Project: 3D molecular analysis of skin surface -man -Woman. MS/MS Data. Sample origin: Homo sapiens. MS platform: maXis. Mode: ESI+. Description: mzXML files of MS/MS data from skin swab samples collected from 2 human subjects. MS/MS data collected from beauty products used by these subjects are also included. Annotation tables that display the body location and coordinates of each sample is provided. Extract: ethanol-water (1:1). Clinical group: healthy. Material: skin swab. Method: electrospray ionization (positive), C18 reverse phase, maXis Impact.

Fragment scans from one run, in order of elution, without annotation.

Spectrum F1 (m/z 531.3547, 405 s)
strong (>30%): 85.8891 105.0691 144.0838 243.8642 255.2207 257.2370 335.7117 336.2406 350.3052 360.0179 427.9300 436.1360 488.1820 489.2392 492.1824 501.8000 506.1690 507.1276 507.9749 515.4065 526.5707 529.5247

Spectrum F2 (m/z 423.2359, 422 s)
strong (>30%): 99.0768 135.1086 166.9889 175.0317 211.2035 239.1597 239.2559 290.0101 300.9624 325.2651 332.9572 354.2416 362.9764 378.9385 380.9166 385.1851 410.1783 413.2025 420.7523 420.7809 421.2455 421.3280

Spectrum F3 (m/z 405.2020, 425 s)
strong (>30%): 325.2705 378.3347
medium (5-30%): 231.1206 235.0029 247.1193 268.2517 271.9767 282.9041 321.1970 323.2295 324.7768 326.2754 326.6911 327.2851 328.3440 329.4086 335.6973 359.1992 400.6748 403.3875
weak (<5%): 359.3237

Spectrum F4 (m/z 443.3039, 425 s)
strong (>30%): 182.0617 188.8962 264.0606 291.1976 300.0175 311.2949 312.3008 325.3186 365.1485 378.4160 381.9157 383.2390 404.1117 415.2299 428.3090 440.4397 441.2430 441.2790 441.7854
medium (5-30%): 353.1790 363.0791 418.1281

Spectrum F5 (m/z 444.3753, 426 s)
strong (>30%): 311.2951
medium (5-30%): 95.0523 109.1069 135.0115 139.0411 156.9115 188.8140 237.2441 255.2651 282.3018 307.1736 312.2831 321.2538 349.9588 373.9580 379.4616 422.5012 424.9178 425.2625 441.2959 442.3512 442.5048

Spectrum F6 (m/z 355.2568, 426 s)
strong (>30%): 183.0860 244.1594 245.2240 295.2831 296.2850 315.2757 325.9791 331.3051 332.3004 337.2703 353.2574
medium (5-30%): 137.0258 205.0887 244.9685 264.8889 294.9447 299.1735 311.2887 313.2790 313.3037 348.2634 353.1863

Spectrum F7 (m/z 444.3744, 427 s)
strong (>30%): 95.0949 111.0882 123.1213 125.0965 133.0785 184.0700 247.2472 288.9739 309.7982 311.2931 312.2900 353.0178 356.9169 377.1469 379.7393 383.0204 429.3427 434.4376 441.2857 442.2658 442.2781 442.3957

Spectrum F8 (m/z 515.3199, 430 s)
strong (>30%): 143.0920 158.0204 199.1454 274.2657 287.1473 311.7070 331.2352 334.1461 341.2512 376.9815 377.2597 391.2511 435.3514 455.3138 457.3457 471.2475 479.1760 482.4529 495.5305 513.2363 513.2814 513.3525

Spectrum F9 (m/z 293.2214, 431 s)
strong (>30%): 140.1183 160.1356 161.1395
medium (5-30%): 148.9517 161.0262 257.2085 273.2286

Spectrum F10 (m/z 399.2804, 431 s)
strong (>30%): 130.0818 166.1724 184.9623 230.8848 241.1653 276.2697 292.8096 311.2995 312.3001 319.2849 325.2219 325.7352 339.4193 339.7274 352.0695 362.0865 369.2020 369.3626 377.6734 380.8278 396.9396 397.2552

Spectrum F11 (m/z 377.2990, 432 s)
strong (>30%): 141.1635 153.1065 178.1179 194.9695 195.1307 264.9477 278.9223 285.3026 311.2525 337.0773 348.9855 360.4340 375.2297 375.3183 375.4379
medium (5-30%): 333.7173

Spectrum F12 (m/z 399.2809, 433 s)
strong (>30%): 171.1236 184.1272 197.2322 218.0311 298.2111 303.9982 308.9484 310.3210 311.2977 325.8719 328.2831 335.0089 335.1947 357.8470 378.0720 378.3158 379.3112 380.4320 381.3408 397.1975 397.2650 397.6736
